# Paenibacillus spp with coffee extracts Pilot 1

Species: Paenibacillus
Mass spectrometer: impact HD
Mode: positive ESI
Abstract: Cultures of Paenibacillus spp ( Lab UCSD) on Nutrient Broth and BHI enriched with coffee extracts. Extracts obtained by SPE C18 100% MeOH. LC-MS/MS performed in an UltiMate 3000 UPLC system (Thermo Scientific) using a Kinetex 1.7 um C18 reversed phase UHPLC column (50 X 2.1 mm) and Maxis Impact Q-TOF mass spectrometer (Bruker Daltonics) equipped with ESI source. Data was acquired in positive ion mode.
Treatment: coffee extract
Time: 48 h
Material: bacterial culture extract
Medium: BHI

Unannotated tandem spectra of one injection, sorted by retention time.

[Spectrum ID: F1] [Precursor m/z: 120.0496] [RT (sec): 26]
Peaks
    103.0207 : 100%
    91.0192 : 59%
    77.0012 : 36%
    120.0492 : 20%
    95.0147 : 18%
    105.0118 : 14%
    104.0243 : 14%
    118.0333 : 12%
    102.0128 : 10%

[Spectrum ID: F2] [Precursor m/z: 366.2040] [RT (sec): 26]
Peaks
    110.0388 : 100%
    178.1101 : 38%
    223.1356 : 37%
    166.0359 : 27%
    251.1329 : 20%
    120.0496 : 19%
    235.1013 : 16%
    234.1053 : 14%
    156.0506 : 7%
    138.0374 : 7%

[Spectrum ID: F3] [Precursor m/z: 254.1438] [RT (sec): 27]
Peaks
    195.0906 : 100%
    167.0928 : 33%
    125.0407 : 22%
    98.0256 : 14%
    110.0389 : 12%
    197.1059 : 8%
    169.1085 : 7%
    254.1444 : 7%
    196.0941 : 7%
    70.0259 : 6%

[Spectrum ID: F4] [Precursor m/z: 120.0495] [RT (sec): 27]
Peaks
    103.0205 : 100%
    91.0185 : 75%
    77.0005 : 43%
    95.0137 : 21%
    118.0330 : 16%
    104.0228 : 15%
    120.0490 : 13%
    105.0115 : 12%
    102.0120 : 9%
    92.0222 : 7%

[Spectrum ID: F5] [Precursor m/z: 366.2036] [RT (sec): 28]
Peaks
    110.0388 : 100%
    120.0498 : 42%
    178.1100 : 39%
    223.1357 : 38%
    166.0356 : 20%
    251.1329 : 18%
    235.1008 : 14%
    166.0611 : 13%
    234.1053 : 9%
    132.0724 : 8%

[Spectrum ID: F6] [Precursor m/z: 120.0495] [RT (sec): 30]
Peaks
    103.0204 : 100%
    91.0187 : 44%
    77.0003 : 37%
    102.0132 : 21%
    120.0483 : 15%
    104.0227 : 15%
    118.0339 : 14%
    92.0221 : 13%
    105.0102 : 12%
    95.0137 : 11%

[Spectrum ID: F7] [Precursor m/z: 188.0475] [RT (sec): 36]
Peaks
    118.0337 : 100%
    143.0449 : 77%
    115.0224 : 46%
    142.0369 : 29%
    146.0324 : 28%
    144.0519 : 26%
    91.0187 : 24%
    117.0266 : 23%
    170.0353 : 10%
    116.0284 : 9%

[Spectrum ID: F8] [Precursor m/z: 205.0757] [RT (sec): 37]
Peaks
    118.0338 : 100%
    146.0323 : 71%
    143.0449 : 47%
    144.0526 : 35%
    132.0515 : 27%
    142.0371 : 23%
    115.0225 : 23%
    130.0355 : 18%
    117.0268 : 18%
    170.0352 : 16%

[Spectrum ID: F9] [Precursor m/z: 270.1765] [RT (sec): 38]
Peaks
    211.1235 : 100%
    183.1259 : 83%
    98.0257 : 28%
    166.0976 : 16%
    141.0742 : 15%
    138.0993 : 14%
    270.1767 : 13%
    212.1265 : 9%
    113.0753 : 7%
    184.1291 : 7%

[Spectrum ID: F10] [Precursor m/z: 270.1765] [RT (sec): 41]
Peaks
    211.1235 : 100%
    183.1259 : 85%
    98.0257 : 27%
    141.0740 : 16%
    166.0976 : 14%
    138.0992 : 14%
    270.1761 : 13%
    113.0753 : 8%
    212.1263 : 8%
    184.1292 : 8%

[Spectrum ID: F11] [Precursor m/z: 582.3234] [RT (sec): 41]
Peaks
    129.0726 : 100%
    215.1190 : 46%
    582.3230 : 42%
    240.1165 : 20%
    130.0757 : 8%
    84.0442 : 8%
    343.2226 : 8%
    351.1557 : 8%
    465.2409 : 7%
    216.1220 : 6%

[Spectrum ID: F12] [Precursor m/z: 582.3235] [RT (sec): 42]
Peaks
    129.0725 : 100%
    215.1189 : 47%
    582.3230 : 39%
    240.1160 : 18%
    84.0442 : 8%
    351.1558 : 8%
    130.0753 : 8%
    343.2230 : 7%
    465.2400 : 6%
    216.1217 : 6%

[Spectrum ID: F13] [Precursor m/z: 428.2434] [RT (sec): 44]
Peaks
    244.1115 : 100%
    147.0490 : 66%
    188.0478 : 45%
    130.0201 : 20%
    157.1073 : 15%
    227.0831 : 15%
    70.0258 : 15%
    146.0325 : 15%
    245.1140 : 12%
    86.0601 : 11%

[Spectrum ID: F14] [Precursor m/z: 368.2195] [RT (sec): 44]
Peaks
    110.0388 : 100%
    166.0357 : 23%
    223.1357 : 23%
    269.1447 : 20%
    178.1100 : 16%
    220.0881 : 15%
    164.0927 : 11%
    237.1165 : 11%
    251.1329 : 11%
    209.1187 : 10%

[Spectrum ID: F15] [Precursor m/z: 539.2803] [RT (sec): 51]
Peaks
    127.0568 : 100%
    155.0551 : 84%
    215.1189 : 64%
    539.2837 : 42%
    385.1995 : 34%
    482.2564 : 21%
    268.1132 : 21%
    171.0519 : 19%
    325.1387 : 18%
    70.0259 : 18%

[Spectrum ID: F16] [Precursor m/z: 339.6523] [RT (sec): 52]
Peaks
    120.0499 : 100%
    177.0783 : 38%
    175.0949 : 26%
    86.0238 : 17%
    171.0520 : 15%
    143.0537 : 14%
    158.0663 : 12%
    110.0387 : 10%
    159.0506 : 9%
    121.0531 : 9%

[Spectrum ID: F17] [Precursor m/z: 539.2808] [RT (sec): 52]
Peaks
    127.0566 : 100%
    155.0549 : 81%
    215.1188 : 64%
    539.2828 : 44%
    385.1989 : 33%
    482.2562 : 23%
    171.0515 : 20%
    268.1131 : 20%
    325.1384 : 20%
    70.0259 : 18%

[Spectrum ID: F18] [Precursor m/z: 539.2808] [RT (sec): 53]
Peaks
    127.0567 : 100%
    155.0550 : 88%
    215.1190 : 68%
    539.2836 : 42%
    385.1992 : 37%
    482.2566 : 24%
    171.0518 : 20%
    268.1133 : 20%
    325.1383 : 19%
    70.0258 : 19%

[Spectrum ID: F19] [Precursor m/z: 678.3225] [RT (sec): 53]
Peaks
    678.3217 : 100%
    457.1986 : 24%
    244.1115 : 16%
    175.0947 : 12%
    304.0909 : 10%
    322.1031 : 9%
    417.1811 : 8%
    300.1053 : 7%
    435.1923 : 7%
    171.0519 : 6%

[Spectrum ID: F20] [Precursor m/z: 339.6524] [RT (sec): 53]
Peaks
    120.0498 : 100%
    177.0783 : 37%
    175.0949 : 27%
    86.0238 : 18%
    171.0518 : 15%
    143.0535 : 13%
    158.0665 : 12%
    110.0388 : 11%
    159.0507 : 9%
    121.0532 : 8%

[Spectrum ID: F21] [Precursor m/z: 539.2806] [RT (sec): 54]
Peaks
    127.0566 : 100%
    155.0549 : 78%
    215.1189 : 60%
    539.2831 : 40%
    385.1995 : 32%
    482.2563 : 22%
    70.0259 : 20%
    124.0564 : 18%
    171.0518 : 17%
    268.1131 : 16%

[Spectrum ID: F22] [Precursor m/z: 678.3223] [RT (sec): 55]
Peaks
    678.3215 : 100%
    244.1114 : 26%
    457.1985 : 22%
    322.1027 : 16%
    304.0908 : 15%
    175.0945 : 12%
    435.1916 : 12%
    417.1805 : 11%
    171.0523 : 8%
    407.1954 : 8%

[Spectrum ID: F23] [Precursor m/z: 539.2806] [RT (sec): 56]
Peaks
    127.0565 : 100%
    155.0551 : 78%
    215.1188 : 60%
    539.2834 : 42%
    385.1992 : 33%
    482.2560 : 22%
    70.0258 : 19%
    268.1131 : 18%
    325.1385 : 17%
    171.0516 : 16%

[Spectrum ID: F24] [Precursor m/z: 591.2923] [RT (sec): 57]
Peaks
    332.1335 : 100%
    223.1361 : 55%
    591.2918 : 52%
    110.0387 : 35%
    251.1331 : 33%
    235.0737 : 32%
    185.0690 : 28%
    424.7096 : 25%
    361.1884 : 20%
    589.3065 : 20%

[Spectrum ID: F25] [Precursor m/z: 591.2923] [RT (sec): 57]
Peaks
    332.1336 : 100%
    223.1360 : 53%
    591.2914 : 50%
    235.0741 : 33%
    110.0389 : 32%
    251.1334 : 30%
    185.0690 : 29%
    424.7098 : 26%
    361.1881 : 21%
    333.1371 : 18%

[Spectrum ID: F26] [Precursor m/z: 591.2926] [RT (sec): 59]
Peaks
    332.1336 : 100%
    223.1362 : 57%
    591.2916 : 47%
    110.0389 : 35%
    235.0738 : 32%
    251.1330 : 32%
    185.0688 : 31%
    424.7098 : 24%
    361.1880 : 22%
    157.0712 : 17%

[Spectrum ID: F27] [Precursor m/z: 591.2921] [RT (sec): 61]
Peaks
    332.1337 : 100%
    223.1360 : 56%
    591.2912 : 46%
    110.0391 : 37%
    251.1332 : 35%
    235.0741 : 33%
    185.0688 : 30%
    424.7097 : 24%
    361.1879 : 21%
    157.0710 : 18%

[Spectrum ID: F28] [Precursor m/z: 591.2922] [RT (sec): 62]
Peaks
    332.1338 : 100%
    223.1360 : 59%
    591.2924 : 41%
    110.0387 : 38%
    235.0744 : 35%
    251.1332 : 35%
    185.0691 : 29%
    424.7097 : 26%
    361.1880 : 23%
    302.1578 : 23%

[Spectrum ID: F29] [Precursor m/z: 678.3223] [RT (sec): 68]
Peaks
    244.1114 : 100%
    322.1024 : 92%
    304.0909 : 88%
    417.1805 : 71%
    435.1918 : 66%
    678.3215 : 56%
    235.0643 : 48%
    407.1957 : 43%
    389.1847 : 27%
    418.1838 : 18%

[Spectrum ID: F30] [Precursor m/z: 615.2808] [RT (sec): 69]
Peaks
    247.0935 : 100%
    615.2800 : 20%
    129.0728 : 17%
    369.1675 : 17%
    240.1164 : 17%
    248.0965 : 14%
    351.1557 : 12%
    150.0311 : 11%
    222.1043 : 9%
    209.0711 : 8%
